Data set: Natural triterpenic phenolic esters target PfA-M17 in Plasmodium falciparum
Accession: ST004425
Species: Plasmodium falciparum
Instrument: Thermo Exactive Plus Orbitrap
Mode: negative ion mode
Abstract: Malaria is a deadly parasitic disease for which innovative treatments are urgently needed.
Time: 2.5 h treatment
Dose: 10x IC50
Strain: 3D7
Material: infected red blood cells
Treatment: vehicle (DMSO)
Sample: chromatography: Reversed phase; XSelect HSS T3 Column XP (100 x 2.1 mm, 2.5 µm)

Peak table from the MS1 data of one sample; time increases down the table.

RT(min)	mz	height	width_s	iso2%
18.05	495.415	3.9e5	12	-
18.06	343.259	4.0e6	31	-
18.06	492.415	4.9e5	5	-
18.06	371.290	4.6e5	8	-
18.07	340.248	7.6e5	5	-
18.07	298.273	4.3e5	4	-
18.07	538.457	4.1e5	4	-
18.08	253.191	2.5e6	4	-
18.08	525.425	1.4e6	3	-
18.08	512.441	6.8e5	4	-
18.09	300.180	3.3e6	6	-
18.09	284.251	1.6e6	10	-
18.09	343.222	5.6e5	8	-
18.09	284.269	4.6e5	7	-
18.09	582.446	4.4e5	28	-
18.10	469.290	2.9e6	6	-
18.10	525.352	2.7e6	7	-
18.10	507.342	2.4e6	6	-
18.10	450.296	2.1e6	6	-
18.10	510.389	2.0e6	7	-
18.10	287.196	1.9e6	6	-
18.10	539.332	1.1e6	7	-
18.10	459.306	9.9e5	8	-
18.10	480.342	9.4e5	4	-
18.10	261.169	9.2e5	6	-
18.10	483.306	8.7e5	13	-
18.10	402.248	4.6e5	15	-
18.10	512.321	4.0e5	7	-
18.11	332.168	1.8e6	7	-
18.11	454.325	8.2e5	7	-
18.11	465.295	7.1e5	4	-
18.11	400.232	7.0e5	10	-
18.11	497.321	6.1e5	8	-
18.11	556.357	5.7e5	13	-
18.11	510.353	3.9e5	7	-
18.12	351.264	1.7e6	7	-
18.12	499.301	1.7e6	8	-
18.12	540.363	1.5e6	7	-
18.12	578.415	1.1e6	4	-
18.12	474.324	8.0e5	12	-
